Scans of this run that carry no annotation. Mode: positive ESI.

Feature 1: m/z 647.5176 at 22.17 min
95.0980|423; 109.0984|516; 113.0944|616; 123.1165|380; 125.0624|423; 139.1077|387; 144.0817|394; 145.0936|373; 152.1419|416; 153.1220|473; 189.1216|423; 222.1945|358; 255.2151|380; 258.2371|394; 269.2296|609; 269.9612|466; 271.2366|666; 285.2163|459; 287.2279|1032; 287.2793|366; 289.2439|394; 303.2277|401; 305.2450|925; 307.2677|925; 321.2316|1777; 322.2411|466; 323.2776|387; 325.2081|409; 325.2722|9999; 326.2706|2171; 339.2451|1971; 340.2458|394; 520.8107|502; 647.5082|366

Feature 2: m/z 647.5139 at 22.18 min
99.0880|381; 110.1106|279; 113.0938|424; 137.1020|359; 149.1307|478; 151.1408|295; 159.1122|301; 185.1073|274; 269.2464|386; 270.2306|365; 271.2393|596; 273.2632|274; 287.2490|719; 289.2516|504; 292.2346|274; 303.2311|607; 305.2394|585; 306.2521|440; 307.2578|622; 308.2953|392; 321.2350|590; 325.0211|279; 325.2729|9999; 326.2822|2447; 339.2461|1052; 487.3575|274

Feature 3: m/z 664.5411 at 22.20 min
71.0505|415; 139.1156|698; 179.1407|340; 187.1490|396; 191.1469|314; 217.2401|308; 259.2351|604; 263.2334|371; 269.2181|390; 269.2563|428; 279.1803|333; 281.2254|308; 285.2238|472; 287.2296|1572; 288.2433|547; 289.2405|384; 303.2276|509; 305.2400|1220; 306.2477|579; 306.3023|597; 307.2592|415; 321.2363|780; 323.2138|472; 323.2639|340; 325.2716|9999; 325.3744|478; 326.2767|2414; 327.3020|597; 339.2503|1100; 345.2494|365

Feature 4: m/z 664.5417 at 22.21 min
109.1007|488; 114.0935|379; 139.1096|287; 147.1184|477; 163.1587|333; 175.1407|304; 179.1370|970; 253.1675|287; 263.1991|362; 269.2258|511; 271.2248|396; 285.2165|293; 287.2335|1373; 289.2301|287; 303.2224|901; 305.2498|1293; 305.3055|448; 306.2472|735; 307.2547|460; 309.2856|368; 319.3051|373; 321.2283|442; 321.2746|310; 323.2196|333; 325.2703|9999; 326.2757|2246; 339.2477|684; 436.4545|310; 519.3857|402; 595.5236|419; 601.4869|304

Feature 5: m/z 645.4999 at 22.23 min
81.0683|843; 95.0866|785; 109.0999|428; 122.1002|331; 123.1183|1031; 133.0976|623; 135.1145|616; 139.0977|454; 163.1462|337; 177.1637|428; 187.1419|396; 197.1159|565; 247.1940|324; 267.1915|402; 269.2164|513; 271.2339|474; 285.2165|493; 286.2333|318; 287.2387|1226; 289.1722|318; 289.2484|889; 301.2288|363; 303.2364|993; 304.2368|350; 305.2483|1350; 307.2567|1440; 313.2710|350; 321.2415|746; 322.2416|513; 325.2708|9999; 326.2846|824; 332.2932|402; 339.2577|532; 428.1488|370; 609.4749|389; 645.4949|1855

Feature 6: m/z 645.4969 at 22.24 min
81.0696|482; 84.0501|502; 95.0854|928; 97.1019|378; 107.0899|399; 109.1011|495; 123.1166|598; 135.1152|757; 139.1071|475; 149.1529|420; 161.1329|440; 163.1423|447; 173.1378|413; 176.1465|385; 219.1583|413; 245.2060|426; 251.1913|406; 259.2384|433; 271.2393|557; 272.2362|420; 285.2219|743; 287.2329|777; 289.2452|1389; 301.2146|413; 303.2368|1410; 305.2456|633; 307.2606|2585; 308.2635|413; 319.2316|585; 321.2434|1919; 322.2524|695; 325.2714|9999; 326.2819|901; 337.2386|942; 339.2580|763; 416.2423|392

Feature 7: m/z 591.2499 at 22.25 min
163.1410|448; 193.1519|549; 259.1959|718; 305.2394|507; 313.2779|414; 314.2652|456; 325.2771|642; 325.3456|566; 413.4315|524; 591.2549|9999

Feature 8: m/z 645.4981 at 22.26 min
81.0699|1183; 95.0839|1096; 109.0990|1058; 121.0971|1538; 123.1196|1759; 135.1148|1211; 139.1230|673; 147.1140|663; 159.1191|1058; 161.1461|731; 169.1187|635; 175.1456|904; 179.1368|760; 239.1800|635; 241.1891|625; 247.1975|750; 271.2396|1528; 272.2342|750; 285.2225|1971; 289.2506|3183; 303.2244|2480; 304.2214|846; 305.2408|1394; 307.2669|1904; 307.3154|663; 319.2247|837; 319.2614|712; 321.2417|5239; 325.2723|9999; 326.2845|1759; 339.2607|1153; 355.2424|827; 591.4996|635; 609.4866|1125; 627.5018|914; 645.4996|7392

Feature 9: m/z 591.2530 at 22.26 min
137.1293|716; 151.1622|513; 217.1838|677; 220.9922|696; 281.2248|493; 289.2642|484; 325.2710|590; 591.2573|9999

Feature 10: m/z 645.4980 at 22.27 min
95.0857|1307; 109.0998|845; 111.1216|765; 121.0993|845; 123.1161|1442; 135.1130|970; 149.1326|729; 153.1250|818; 163.1455|1183; 175.1423|738; 177.1590|738; 189.1645|1014; 267.2103|908; 271.2394|1112; 285.2229|1344; 289.2491|3567; 290.2640|943; 303.2222|3435; 303.2596|1423; 304.2533|792; 305.2589|898; 307.2609|5024; 308.2577|1307; 308.3255|836; 321.2358|4189; 322.2437|1147; 323.2111|845; 323.2627|925; 325.2735|7826; 326.2864|1618; 339.2608|2278; 355.2448|1050; 609.4844|818; 610.4969|729; 627.5115|1494; 645.5049|9999

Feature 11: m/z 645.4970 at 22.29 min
81.0706|1059; 109.1031|898; 123.1166|2563; 135.1166|1140; 149.1268|1019; 161.1305|746; 163.1444|817; 169.0808|646; 175.1463|1019; 177.1643|868; 195.0934|726; 215.1827|878; 267.2051|686; 269.2162|666; 285.2191|1463; 286.2291|646; 289.2524|2744; 303.2303|4338; 304.2334|676; 305.2051|837; 305.2473|1039; 307.2607|4541; 308.2566|1362; 319.2182|716; 321.2351|3684; 322.2480|837; 325.2713|7236; 326.2743|1352; 339.2468|2098; 340.2637|686; 509.6639|777; 609.4807|989; 627.4810|1493; 627.5294|1049; 628.5084|686; 645.5056|9999

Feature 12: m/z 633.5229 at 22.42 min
95.0868|793; 107.0835|523; 109.1002|924; 111.1149|720; 119.0860|482; 123.1170|736; 133.1038|654; 135.1143|409; 137.1306|491; 149.1322|580; 162.1393|589; 163.1497|450; 165.1284|572; 173.1306|466; 179.1448|727; 179.1851|539; 189.1617|826; 219.2251|409; 222.1495|580; 267.2048|442; 271.2371|2215; 272.2301|908; 272.2759|442; 289.1519|523; 289.2507|7319; 290.2517|2983; 291.2104|433; 291.2761|924; 303.2230|425; 305.2448|539; 307.2597|9999; 308.2676|2551; 317.1993|482; 324.2681|499; 325.2607|818; 493.8947|539

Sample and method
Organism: Eremophila abietina
MS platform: micrOTOF-Q II
Material: leaf extract
Setting: eremean
Phylogenetic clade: h11
Study: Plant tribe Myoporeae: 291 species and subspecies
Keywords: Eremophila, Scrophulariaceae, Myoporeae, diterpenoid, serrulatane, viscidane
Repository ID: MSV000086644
